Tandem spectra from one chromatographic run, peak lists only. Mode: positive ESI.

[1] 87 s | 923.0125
- 677.9830;999
- 923.0110;797
- 789.9811;594
- 453.9538;246
- 321.9373;238
- 565.9571;238
- 341.9433;194
- 563.7159;176
- 657.9560;167
- 320.9092;158
- 543.9605;154
- 790.9838;150
- 769.9814;141
- 678.9724;128

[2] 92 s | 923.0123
- 789.9843;999
- 923.0059;706
- 677.9734;572
- 565.9698;313
- 321.9311;308
- 250.9060;288
- 545.9398;288
- 339.9346;283
- 676.9916;239
- 319.9332;219
- 762.0032;199
- 453.9351;194
- 551.9974;144
- 299.9383;139

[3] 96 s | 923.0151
- 677.9823;999
- 789.9896;846
- 923.0187;825
- 250.9134;459
- 678.9573;255
- 724.4170;250
- 543.9700;239
- 454.9301;214
- 693.3431;209
- 321.9317;189
- 319.9329;173
- 341.9352;153
- 563.9512;138
- 565.9647;127

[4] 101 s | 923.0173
- 789.9921;999
- 923.0118;823
- 677.9716;773
- 565.9586;336
- 321.9203;251
- 453.9340;231
- 790.9927;226
- 154.9932;206
- 622.2812;191
- 635.9514;191
- 229.9284;166
- 678.9844;161
- 515.9553;131

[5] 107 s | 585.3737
- 585.3706;999
- 385.2658;360
- 324.2096;182
- 284.1820;167
- 202.1110;97
- 402.2258;94
- 123.1181;84
- 417.8091;79
- 313.1315;75
- 425.7687;75
- 459.0135;75
- 302.1894;67
- 428.8565;60

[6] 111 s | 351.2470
- 202.1094;999
- 193.1397;565
- 334.7278;467
- 284.1873;361
- 324.2186;341
- 302.1988;239
- 145.0498;212
- 123.1186;192
- 303.2023;157
- 345.2414;154
- 335.2203;144
- 184.1607;124
- 203.1106;115
- 234.1822;114

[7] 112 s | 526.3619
- 526.3619;999
- 385.2688;176
- 375.7680;160
- 202.1091;123
- 485.2841;84
- 334.7229;72
- 434.7832;72
- 302.2001;64
- 285.1832;57
- 376.2675;52
- 402.2162;52
- 123.1213;47
- 128.1079;41
- 409.2806;37

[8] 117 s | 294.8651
- 202.1091;999
- 145.0499;490
- 216.1248;478
- 143.0947;269
- 123.1176;260
- 193.1404;205
- 159.0672;189
- 203.1128;152
- 245.1513;122
- 284.1892;113
- 217.1302;97
- 227.1423;86
- 124.1185;68
- 250.1574;62

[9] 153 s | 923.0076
- 504.2607;999
- 453.9425;822
- 677.9788;822
- 431.9372;739
- 789.9876;739
- 321.9252;728
- 505.2680;728
- 565.9613;697
- 323.0943;583
- 412.2933;489
- 506.2651;437
- 298.1117;395
- 341.9369;395
- 472.9596;312

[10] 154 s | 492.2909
- 489.3008;999
- 488.3006;329
- 490.3038;306
- 412.2839;98
- 414.2702;66
- 471.2949;55
- 475.2698;43

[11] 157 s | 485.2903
- 412.2820;999
- 337.2530;350
- 413.2794;196
- 319.2434;134
- 470.2801;120
- 158.0804;118
- 430.2955;97
- 338.2618;96
- 474.2587;90
- 456.2446;79
- 227.1462;75
- 471.3034;70
- 381.2278;62
- 483.2643;60

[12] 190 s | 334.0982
- 149.0596;999
- 215.0253;303
- 160.9920;251
- 197.0139;227
- 150.0591;117
- 249.0428;105
- 161.9991;87
- 267.0589;82
- 179.0057;67
- 296.3338;63
- 327.0531;61
- 285.0836;58
- 288.1367;58
- 198.0213;53

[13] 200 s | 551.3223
- 551.3228;999
- 549.3187;136
- 548.7947;58
- 549.6516;45
- 548.3214;27
- 149.0598;23
- 489.7361;20
- 235.1254;17
- 539.5988;17
- 536.6561;16
- 495.2457;16
- 509.6050;16
- 521.9815;16
- 165.0935;15

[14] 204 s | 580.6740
- 577.3442;999
- 578.3440;980
- 559.8116;877
- 580.6670;848
- 337.1071;744
- 365.1332;613
- 556.3256;481
- 463.2588;443
- 543.4110;443
- 560.1360;433
- 537.3130;424
- 449.2078;396
- 541.2288;396
- 559.3124;386

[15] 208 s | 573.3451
- 573.3425;999
- 365.1343;229
- 571.3369;117
- 551.3441;111
- 277.1841;80
- 390.1775;76
- 526.8248;70
- 398.2833;58
- 569.5626;56
- 371.2093;52
- 299.1732;50
- 444.1844;50

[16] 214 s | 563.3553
- 563.3564;999
- 561.3838;55
- 560.3526;19
- 367.1831;13
- 341.1811;13
- 371.1662;12
- 323.0913;11
- 560.8442;11
- 492.3483;11
- 500.3295;10
- 519.3544;10
- 299.1093;10
- 547.3611;8
- 135.1174;8

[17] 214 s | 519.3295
- 519.3314;999
- 517.3665;80
- 516.3184;46
- 516.8353;20
- 485.3156;15
- 461.7772;13
- 289.1466;11
- 403.1647;11
- 463.2990;11
- 255.1720;11
- 423.2404;9
- 315.1927;8
- 517.8276;8
- 507.2820;7

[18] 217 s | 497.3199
- 497.3190;999
- 494.3102;49
- 417.1576;27
- 495.3140;27
- 494.8040;26
- 435.1703;20
- 455.3079;16
- 395.8013;15
- 323.1949;12
- 388.4297;12
- 494.4518;10
- 359.1864;9
- 493.2825;8

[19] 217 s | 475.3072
- 475.3065;999
- 293.1734;61
- 473.3407;48
- 472.2881;38
- 435.1756;17
- 457.2707;17
- 472.7949;16
- 453.7722;14
- 450.8032;13
- 418.1754;13
- 389.1758;11
- 233.9355;11
- 205.1386;9
- 314.1897;9

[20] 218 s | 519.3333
- 519.3329;999
- 517.3629;98
- 516.3340;24
- 314.1712;22
- 516.8237;20
- 435.1573;19
- 441.2809;19
- 293.1670;19
- 295.1778;18
- 189.1602;17
- 436.1921;17
- 166.0978;16
- 321.2497;16
- 352.1325;15

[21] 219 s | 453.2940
- 453.2918;999
- 450.2978;37
- 451.3213;32
- 435.1735;24
- 281.7026;22
- 323.1720;21
- 161.0675;21
- 281.0610;21
- 450.7879;21
- 151.0646;18
- 391.2402;16

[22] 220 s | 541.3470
- 541.3454;999
- 539.3415;88
- 279.2226;65
- 395.2785;65
- 298.1337;58
- 522.3400;54
- 234.1652;53
- 438.6912;53
- 441.7406;52
- 294.1656;47
- 537.3404;42
- 538.3633;41
- 355.2574;37
- 497.2113;37

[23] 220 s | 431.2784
- 431.2796;999
- 429.3195;301
- 428.2701;113
- 331.8121;67
- 306.1111;65
- 428.7576;63
- 383.1805;53
- 158.9666;44
- 371.1606;44

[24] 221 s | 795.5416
- 795.5448;999
- 793.5032;12
- 639.0915;10
- 423.9024;9
- 548.2036;8
- 345.1413;7
- 792.2557;6
- 611.4595;6

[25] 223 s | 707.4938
- 707.4949;999
- 705.4319;9
- 355.2905;7
- 407.2507;6
- 358.1338;6
- 571.6613;6
- 661.6557;6
- 678.3994;6
- 355.2112;5

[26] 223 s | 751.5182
- 751.5210;999
- 354.2175;13
- 393.2271;12
- 719.9303;12
- 507.3198;12
- 259.1747;12
- 389.1845;12
- 368.3483;11
- 398.9660;11
- 400.2403;11
- 472.2602;9
- 749.4465;8
- 747.4356;8
- 636.4125;7

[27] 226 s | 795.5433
- 795.5483;999
- 355.2756;96
- 793.4042;93
- 446.2337;55
- 564.2478;49
- 717.6744;47
- 792.4960;42
- 365.1308;41
- 295.1944;39
- 343.1763;39
- 445.2286;39

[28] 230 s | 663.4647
- 663.4651;999
- 389.2342;41
- 388.2452;32
- 661.4025;32
- 390.2409;25
- 355.2375;22
- 661.8674;18
- 493.2186;16

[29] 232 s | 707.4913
- 707.4886;999
- 388.2479;365
- 705.4256;180
- 389.2346;160
- 282.1200;89
- 705.2104;79
- 655.3362;67
- 332.1459;63
- 341.2140;61
- 476.2792;51

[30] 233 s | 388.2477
- 388.2455;999
- 276.1200;404
- 194.1169;84
- 328.2215;67
- 166.1233;54
- 148.1116;38
- 149.0952;38
- 212.1382;38
- 265.1656;32
- 216.1010;32
- 176.1087;31
- 291.1524;29
- 167.1062;28
- 386.2914;25

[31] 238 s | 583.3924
- 583.3920;999
- 368.3591;44
- 369.3540;29
- 581.3510;28
- 580.3873;16
- 521.3109;10
- 211.0963;9
- 302.2048;9
- 470.3529;9
- 395.3929;9
- 383.2138;8
- 581.0203;8
- 293.1720;8
- 500.2727;8

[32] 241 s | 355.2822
- 355.2812;999
- 189.0636;117
- 219.1944;59

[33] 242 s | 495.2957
- 495.2903;999
- 493.2819;504
- 396.3849;284
- 433.2588;228
- 435.2767;188
- 339.3187;158
- 185.0802;151
- 383.1632;142
- 186.0865;82
- 225.0848;79
- 281.1391;70
- 247.1537;67
- 437.2026;67
- 167.0754;60

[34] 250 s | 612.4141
- 612.4115;999
- 610.4105;12
- 588.0377;9
- 609.4271;9
- 491.3166;8
- 552.3223;7
- 491.4155;7
- 337.2493;5

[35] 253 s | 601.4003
- 315.0962;999
- 545.2456;511
- 499.2426;507
- 471.1712;385
- 527.2327;351
- 571.4042;313
- 546.2585;255
- 259.0287;236
- 501.2534;213
- 563.3660;213
- 599.3859;213
- 210.9531;191
- 338.1937;191
- 505.3315;183

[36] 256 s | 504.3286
- 504.3279;999
- 501.3760;729
- 444.3062;256
- 502.3496;235
- 392.2059;191
- 332.1861;111
- 390.1846;111
- 388.2499;67
- 181.1202;64
- 445.3170;62
- 254.1365;59
- 278.1723;54
- 393.1986;50
- 269.7005;48

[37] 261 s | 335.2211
- 335.2193;999
- 168.0314;211
- 223.1005;175
- 224.1169;71

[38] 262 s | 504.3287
- 504.3292;999
- 444.3075;397
- 332.1888;172
- 445.3144;164
- 392.2083;124
- 502.3132;99
- 190.1266;72
- 388.2495;62
- 235.0871;53
- 208.1335;49
- 237.1328;39
- 236.1243;37
- 335.2107;35
- 501.3661;35

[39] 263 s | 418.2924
- 418.2929;999
- 306.1678;148
- 416.2826;72
- 361.2537;64
- 289.1127;54
- 415.3019;54

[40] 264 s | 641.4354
- 641.4362;999
- 541.3217;20
- 389.2357;15
- 639.4228;15
- 335.2204;13
- 513.3195;11
- 570.3374;11
- 414.2107;10
- 169.0857;10
- 638.3499;9
- 369.2669;9
- 219.1651;8
- 246.1354;8
- 423.3354;8

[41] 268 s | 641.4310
- 641.4362;999
- 606.3930;204
- 606.9005;154
- 607.4011;71
- 639.4316;56
- 639.8838;49
- 529.3002;47
- 309.1312;43
- 638.4212;39
- 614.8818;38
- 551.3326;37
- 571.3736;36
- 595.3910;36
- 261.1068;27

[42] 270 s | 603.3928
- 292.1568;999
- 542.3458;871
- 430.2234;435
- 274.1425;422
- 246.1491;371
- 543.3528;370
- 482.3279;319
- 490.2451;311
- 370.2031;292
- 310.1669;170
- 371.2068;162
- 256.1368;145
- 293.1582;143
- 366.2254;130

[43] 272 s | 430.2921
- 430.2928;999
- 318.1690;182
- 428.3421;43
- 427.3447;42
- 319.1741;41
- 359.2271;13
- 374.2444;9

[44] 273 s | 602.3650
- 602.3699;999
- 292.1598;320
- 542.3486;307
- 543.3614;224
- 274.1463;211
- 246.1520;201
- 430.2248;183
- 256.1329;127
- 544.3677;116
- 482.3353;107
- 370.1978;91
- 228.1474;80
- 486.2732;77
- 492.2640;74

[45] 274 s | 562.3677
- 562.3708;999
- 519.2665;907
- 520.2676;351
- 559.4133;327
- 560.4225;216
- 521.2689;64
- 301.2215;48
- 302.1992;44
- 305.1986;43
- 418.2817;38

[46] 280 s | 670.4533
- 670.4564;999
- 667.4362;97
- 668.4201;57
- 519.2618;44
- 425.3520;35
- 334.7234;29
- 667.9204;29
- 656.4221;27
- 486.2778;21
- 520.2772;20
- 666.4288;19
- 421.2543;19
- 534.3361;19
- 654.6165;18

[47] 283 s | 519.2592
- 519.2621;999
- 363.1705;63
- 307.1077;41
- 517.3499;28
- 481.2501;26
- 364.1734;19
- 516.3173;14
- 479.0049;12
- 229.0758;12
- 308.1151;12
- 477.3043;12
- 482.2611;12
- 318.1260;10
- 419.2415;9

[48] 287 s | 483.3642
- 481.2502;999
- 425.1983;200
- 275.0727;110
- 440.3300;79
- 463.3096;71
- 439.3481;66

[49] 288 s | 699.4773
- 699.4771;999
- 697.4497;16
- 132.9142;13
- 385.2454;12
- 563.2936;11
- 407.3300;9
- 639.3900;8
- 679.4804;8
- 697.9220;8

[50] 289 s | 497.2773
- 497.2818;999
- 495.3589;714
- 441.2162;280
- 494.8123;85
- 423.2749;83
- 430.2939;83
- 442.2094;71
- 494.3461;60
- 443.2536;47

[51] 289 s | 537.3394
- 537.3395;999
- 497.2768;985
- 535.3262;719
- 477.3213;434
- 498.2784;354
- 423.1980;231
- 478.3233;211
- 364.1718;187
- 441.2072;155
- 213.0778;143
- 254.1349;139
- 421.2501;133
- 442.2191;125
- 425.2187;119

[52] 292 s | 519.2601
- 479.2676;999
- 519.2652;893
- 480.2748;180
- 381.3018;71
- 481.2463;66
- 307.1104;60
- 197.0705;57
- 363.1746;56
- 151.0746;50
- 516.3370;47
- 251.0492;45

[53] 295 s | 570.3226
- 570.3220;999
- 327.1602;291
- 277.1765;161
- 402.1385;154
- 567.3686;114
- 460.2661;84
- 568.3553;84
- 278.1878;66
- 266.1547;64
- 330.1310;54
- 461.2994;53
- 279.1907;50
- 488.2849;46
- 348.1588;43

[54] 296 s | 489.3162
- 489.3210;999
- 377.1963;349
- 378.1926;105
- 487.3574;79
- 486.3665;48
- 265.0716;44
- 460.3719;34
- 379.2094;26
- 272.2060;18

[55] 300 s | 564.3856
- 564.3831;999
- 504.3643;778
- 370.2597;530
- 392.2394;530
- 482.3821;522
- 525.3155;434
- 258.1367;352
- 452.2501;311
- 505.3666;209
- 240.1212;184
- 277.1793;184
- 483.3901;174
- 506.3682;158
- 393.2411;135

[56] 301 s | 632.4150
- 632.4066;999
- 572.3868;333
- 630.4043;226
- 293.1747;206
- 460.2624;205
- 308.1466;137
- 573.3968;133
- 447.3187;130
- 251.0899;126
- 517.3168;94
- 575.3508;87
- 290.1364;77
- 520.2930;77
- 244.1319;75

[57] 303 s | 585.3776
- 585.3753;999
- 583.3586;353
- 219.1733;236
- 150.1275;53
- 220.1734;48
- 433.3127;34
- 527.4062;34
- 401.1988;33
- 345.1642;31
- 324.2012;30
- 203.1569;29
- 418.1718;26
- 402.1852;26
- 293.1659;24

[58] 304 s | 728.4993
- 728.4957;999
- 725.5600;92
- 725.8295;68
- 670.4239;41
- 671.4545;35
- 726.5819;35
- 685.4365;34
- 726.1528;30
- 649.4925;27
- 346.1605;24
- 558.3002;21
- 463.3082;20
- 505.3331;17
- 291.1630;16

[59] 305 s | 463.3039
- 463.3005;999
- 351.1792;120
- 353.1942;58
- 352.1786;42
- 423.3195;13
- 407.2438;12
- 354.1988;9
- 461.3285;7
- 383.3945;7
- 460.3311;7
- 263.1242;7
- 459.3201;7
- 403.2757;7
- 425.3306;5

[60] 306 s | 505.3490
- 505.3467;999
- 503.3299;229
- 393.2237;82
- 391.2047;43
- 336.2078;24
- 392.2066;16
- 502.3502;15
- 347.2127;15
- 389.2455;14
- 379.2426;14
- 394.2206;13
- 168.0263;11

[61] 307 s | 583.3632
- 583.3611;999
- 539.3123;74
- 581.3926;56
- 538.3123;53
- 472.2627;37
- 402.1895;32
- 540.3195;30
- 415.1719;28
- 329.1837;24
- 277.1823;23
- 401.2024;23
- 579.4183;18
- 238.1089;17
- 330.1845;17

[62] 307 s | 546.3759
- 546.3739;999
- 293.1693;900
- 544.3632;260
- 391.2752;250
- 183.0647;205
- 294.1713;194
- 295.1841;166
- 489.3145;158
- 437.2038;141
- 222.1141;131
- 377.1827;130
- 137.0536;122
- 165.0533;105
- 376.1844;95

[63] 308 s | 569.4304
- 567.3526;999
- 566.4202;200
- 181.0568;129
- 150.1274;125
- 277.1710;125
- 327.1563;120
- 253.0672;115
- 207.0637;82
- 505.3254;76
- 363.2540;73
- 506.3384;73
- 565.4167;66
- 500.3145;64
- 278.1845;51

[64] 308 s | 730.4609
- 728.4952;999
- 670.4190;659
- 671.4401;457
- 306.1679;425
- 672.4399;398
- 300.1590;387
- 261.1634;376
- 346.1608;347
- 282.1518;342
- 558.3000;320
- 612.4238;304
- 498.2753;279
- 610.4042;263
- 304.1559;223

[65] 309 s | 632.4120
- 293.1712;999
- 632.4182;917
- 248.1275;802
- 477.3133;701
- 266.1348;595
- 284.1508;496
- 319.1860;469
- 563.3552;421
- 491.3332;305
- 460.2626;231
- 461.2702;196
- 478.3227;166
- 570.3743;145
- 379.2003;143

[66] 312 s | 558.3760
- 558.3762;999
- 500.3697;978
- 388.2461;534
- 448.2662;445
- 446.2502;265
- 501.3730;225
- 305.1706;171
- 498.3546;155
- 386.2284;117
- 236.1283;116
- 254.1386;110
- 389.2488;108
- 190.1256;91
- 447.2556;90

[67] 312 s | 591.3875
- 591.3863;999
- 479.2583;236
- 589.3978;119
- 480.2657;113
- 461.2509;52
- 349.1273;47
- 588.3986;46
- 136.1090;45
- 367.1346;37
- 517.3156;31
- 333.1714;30
- 481.2595;22
- 478.3103;21
- 537.3102;20

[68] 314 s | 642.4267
- 477.3152;999
- 478.3214;270
- 335.2006;176
- 317.1862;122
- 469.2984;91
- 586.4081;89
- 369.2262;76
- 479.3232;76
- 387.2300;74
- 584.3903;69
- 313.2690;67
- 529.3196;62
- 293.1725;62
- 388.2386;50

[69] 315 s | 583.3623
- 583.3569;999
- 497.2831;218
- 401.1982;214
- 150.1330;87
- 441.2112;84
- 498.2958;71
- 554.3656;66
- 282.1452;43
- 333.1761;42
- 226.9478;41
- 301.2122;41
- 442.2227;41
- 581.4149;37
- 539.3109;36

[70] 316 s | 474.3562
- 474.3543;999
- 362.2296;208
- 472.3366;61
- 361.1940;45
- 363.2332;34
- 365.1912;33
- 153.0539;30
- 171.0678;29
- 305.1381;22
- 360.2162;21
- 250.1105;17
- 417.2794;16
- 249.0725;11
- 364.2319;9

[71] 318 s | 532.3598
- 532.3606;999
- 495.2988;364
- 496.2976;81
- 417.2518;74
- 361.2006;46
- 529.3514;32
- 457.2729;21
- 401.2226;16
- 258.1751;15
- 418.2610;15

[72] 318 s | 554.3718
- 554.3679;999
- 551.6227;279
- 551.3355;246
- 552.3524;197
- 443.2841;140
- 161.1041;124
- 267.1421;122
- 391.2871;111
- 552.4857;102
- 550.6299;96
- 266.1489;93
- 392.2839;84
- 552.6205;75
- 249.1297;71

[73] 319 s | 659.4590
- 598.4056;999
- 292.1559;808
- 486.2805;806
- 274.1447;614
- 426.2633;496
- 246.1504;487
- 546.3030;465
- 599.4111;445
- 310.1663;271
- 538.3847;261
- 314.1338;175
- 487.2899;174
- 374.1605;172
- 539.3904;172

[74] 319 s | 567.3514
- 460.2664;999
- 400.2448;845
- 512.3643;845
- 248.1302;553
- 266.1423;545
- 565.4103;403
- 317.1707;300
- 202.1242;265
- 348.1371;251
- 220.1339;249
- 249.1333;191
- 457.3081;132
- 175.1150;105
- 288.1147;80

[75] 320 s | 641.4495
- 477.3163;999
- 572.3857;420
- 478.3226;317
- 641.4468;211
- 417.2943;200
- 317.1816;128
- 365.1902;109
- 638.5193;104
- 575.3921;98
- 308.2116;95
- 470.3241;95
- 305.1748;90
- 348.1369;88
- 637.5487;76

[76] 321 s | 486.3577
- 486.3596;999
- 374.2325;252
- 375.2359;48
- 262.1095;29

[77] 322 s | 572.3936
- 572.3943;999
- 460.2686;191
- 512.3735;188
- 150.1282;148
- 400.2496;131
- 266.1397;107
- 248.1275;106
- 461.2864;86
- 513.3799;77
- 202.1235;51
- 331.2379;44
- 288.1237;43
- 220.1353;37
- 359.2321;36

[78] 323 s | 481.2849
- 479.3690;999
- 481.2861;684
- 478.3322;190
- 439.2956;124
- 255.1533;91
- 292.1173;85
- 477.3175;83
- 374.2343;74
- 195.1432;70
- 162.0568;60
- 465.2479;51
- 394.2533;49
- 367.1906;43

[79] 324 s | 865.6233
- 865.6288;999
- 841.6009;78
- 861.5850;65
- 863.6195;65
- 781.5712;59
- 212.1227;46
- 567.3244;41
- 804.5178;38
- 505.2338;37
- 582.4195;36
- 477.3162;32
- 158.9637;30
- 526.3275;28
- 635.4418;28

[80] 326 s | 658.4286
- 599.4406;999
- 465.3365;367
- 353.2095;357
- 577.4539;309
- 269.1531;246
- 381.2762;242
- 600.4420;232
- 223.1448;188
- 487.3169;187
- 547.3329;185
- 443.3278;152
- 335.2661;117
- 658.4349;111
- 578.4525;107

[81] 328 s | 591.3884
- 591.3912;999
- 479.2627;187
- 589.4100;140
- 481.2769;74
- 531.3696;69
- 480.2672;56
- 213.0795;29
- 535.3270;28
- 419.2408;25
- 150.1288;24
- 421.2617;22
- 167.0718;21
- 482.2844;20
- 193.0527;19

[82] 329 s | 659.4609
- 150.1303;999
- 659.4623;933
- 319.1907;404
- 577.4609;328
- 443.3235;295
- 599.4442;282
- 657.5184;278
- 320.1917;216
- 578.4498;206
- 591.3804;185
- 547.3376;175
- 600.4368;175
- 353.2070;150
- 151.1344;128

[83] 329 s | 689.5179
- 631.4199;999
- 251.0944;985
- 519.2985;507
- 325.1658;423
- 579.3190;372
- 632.4381;333
- 205.0890;312
- 269.1063;234
- 576.3513;212
- 687.4767;197
- 464.2260;195
- 317.1753;190
- 580.3304;184
- 686.4689;177

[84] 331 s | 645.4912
- 645.4861;999
- 643.4576;201
- 150.1344;129
- 611.4198;121
- 497.2950;105
- 302.1331;92
- 533.3296;86
- 136.1202;82
- 247.1427;82
- 389.2390;72
- 534.2944;62
- 491.3731;60
- 642.4276;58
- 361.2110;56

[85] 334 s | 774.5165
- 714.6477;999
- 334.2415;668
- 772.6768;533
- 288.2230;509
- 715.6531;439
- 260.2231;418
- 277.1696;416
- 712.6323;416
- 270.2113;394
- 542.4601;379
- 654.6114;379
- 602.5016;370
- 150.1590;354
- 713.6343;337

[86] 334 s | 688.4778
- 628.5900;999
- 251.1491;989
- 516.4415;633
- 686.6049;558
- 631.5543;523
- 629.5938;427
- 576.4753;376
- 308.2179;275
- 404.2944;258
- 269.1624;248
- 205.1305;230
- 517.4444;204
- 234.1988;185
- 579.4375;172

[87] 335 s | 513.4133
- 511.5042;999
- 444.4131;591
- 261.1956;452
- 443.4117;330
- 510.5000;321

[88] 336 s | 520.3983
- 250.1990;999
- 408.3613;308
- 278.2021;259
- 296.2149;195
- 251.2028;163
- 191.1475;120
- 232.1813;101
- 149.1288;76
- 279.2035;57
- 362.3445;57
- 409.3653;51
- 518.4902;47
- 237.1695;43
- 219.1515;42

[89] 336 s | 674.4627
- 605.5330;999
- 606.5287;271
- 433.3437;223
- 150.1595;202
- 417.3092;182
- 319.2593;171
- 607.5410;152
- 545.4954;143
- 671.6503;124
- 419.3124;113
- 603.5728;104
- 163.1155;102
- 672.6501;100
- 207.1125;98

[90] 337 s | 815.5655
- 150.1605;999
- 813.7453;556
- 812.7805;303
- 811.7925;293
- 151.1637;220
- 525.4741;193
- 745.7242;190
- 576.5047;183
- 467.4130;166
- 605.5352;156
- 756.7080;147
- 313.7536;136
- 554.9557;133
- 793.7114;133

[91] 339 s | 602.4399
- 545.5919;999
- 600.6522;980
- 490.4993;788
- 433.4179;699
- 493.4655;647
- 225.1642;468
- 488.4862;361
- 317.2935;308
- 491.5115;269
- 345.3372;223
- 378.3327;220
- 207.1459;208
- 321.2598;196
- 161.1218;190

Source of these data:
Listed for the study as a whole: unidentified soil organisms, unidentified plant colonizing microorganisms
Instrument: micrOTOF-Q II
Preparation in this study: Swabs soaked in ethyl acetate used to sample plant surfaces and soil; extracts analysed by LC-MS on a micrOTOF-Q II.
Material: leaf swab
Extract: ethyl acetate
Project: Tomato Plant 3D Swabs with controls
